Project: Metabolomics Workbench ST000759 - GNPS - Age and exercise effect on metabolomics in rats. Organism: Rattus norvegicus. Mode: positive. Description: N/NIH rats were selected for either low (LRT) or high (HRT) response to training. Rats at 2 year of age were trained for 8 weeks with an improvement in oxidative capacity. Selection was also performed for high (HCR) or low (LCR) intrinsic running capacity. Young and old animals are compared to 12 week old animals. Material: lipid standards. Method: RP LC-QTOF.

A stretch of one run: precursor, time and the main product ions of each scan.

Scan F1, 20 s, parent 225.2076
idx | Peak m/z | I(rel)
1 | 60.080 | 6.5
2 | 88.109 | 23.5
3 | 102.124 | 100.0
4 | 104.989 | 18.4
5 | 165.005 | 4.9
6 | 165.056 | 16.0
7 | 190.049 | 5.4
8 | 193.077 | 25.5
9 | 207.091 | 9.6
10 | 208.061 | 5.7

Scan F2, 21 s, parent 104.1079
idx | Peak m/z | I(rel)
1 | 58.065 | 26.8
2 | 59.073 | 2.3
3 | 59.897 | 0.9
4 | 60.081 | 35.3
5 | 104.104 | 100.0

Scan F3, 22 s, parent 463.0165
idx | Peak m/z | I(rel)
1 | 135.003 | 58.0
2 | 186.995 | 9.9
3 | 217.001 | 14.0
4 | 217.081 | 8.4
5 | 268.995 | 4.9
6 | 299.009 | 100.0
7 | 299.086 | 6.6
8 | 381.011 | 5.7
9 | 381.084 | 9.2
10 | 463.014 | 67.2

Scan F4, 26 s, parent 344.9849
idx | Peak m/z | I(rel)
1 | 98.985 | 3.9
2 | 104.994 | 21.4
3 | 181.012 | 11.2
4 | 225.007 | 6.3
5 | 262.981 | 100.0
6 | 263.019 | 5.2
7 | 310.152 | 3.8
8 | 328.005 | 4.2
9 | 328.081 | 24.7
10 | 344.982 | 98.2

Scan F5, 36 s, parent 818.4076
idx | Peak m/z | I(rel)
1 | 119.086 | 11.4
2 | 135.081 | 2.6
3 | 267.124 | 2.2
4 | 281.138 | 5.6
5 | 387.180 | 26.9
6 | 404.207 | 14.2
7 | 415.212 | 100.0
8 | 432.237 | 52.0
9 | 818.408 | 34.7

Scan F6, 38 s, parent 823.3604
idx | Peak m/z | I(rel)
1 | 409.162 | 24.5
2 | 437.194 | 100.0
3 | 823.367 | 30.3

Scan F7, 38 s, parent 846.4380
idx | Peak m/z | I(rel)
1 | 119.086 | 10.6
2 | 135.081 | 2.8
3 | 281.137 | 5.0
4 | 415.212 | 100.0
5 | 432.238 | 48.9
6 | 846.435 | 33.5

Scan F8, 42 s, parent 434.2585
idx | Peak m/z | I(rel)
1 | 119.086 | 22.6
2 | 120.089 | 18.3
3 | 121.093 | 4.4
4 | 135.079 | 7.2
5 | 136.085 | 5.8
6 | 137.084 | 4.6
7 | 282.144 | 3.5
8 | 283.146 | 3.5
9 | 416.215 | 4.1
10 | 417.216 | 100.0

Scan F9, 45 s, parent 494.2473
idx | Peak m/z | I(rel)
1 | 88.113 | 71.3
2 | 89.117 | 3.2
3 | 311.880 | 3.0
4 | 329.971 | 6.2
5 | 433.973 | 14.1
6 | 477.259 | 7.4
7 | 477.293 | 33.4
8 | 494.246 | 100.0

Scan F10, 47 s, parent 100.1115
idx | Peak m/z | I(rel)
1 | 53.042 | 3.8
2 | 55.057 | 100.0
3 | 83.087 | 83.3
4 | 100.114 | 92.4

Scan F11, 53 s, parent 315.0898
idx | Peak m/z | I(rel)
1 | 59.065 | 16.0
2 | 88.113 | 38.1
3 | 149.025 | 35.3
4 | 194.923 | 22.6
5 | 207.033 | 100.0
6 | 223.061 | 88.2
7 | 255.052 | 19.4
8 | 256.959 | 13.0
9 | 280.227 | 15.5
10 | 281.048 | 15.5

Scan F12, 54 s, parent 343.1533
idx | Peak m/z | I(rel)
1 | 88.121 | 15.0
2 | 105.035 | 30.8
3 | 127.088 | 14.3
4 | 163.075 | 100.0
5 | 230.247 | 49.8
6 | 240.220 | 6.5
7 | 244.934 | 8.8
8 | 282.970 | 51.3
9 | 283.047 | 22.1
10 | 326.307 | 10.2
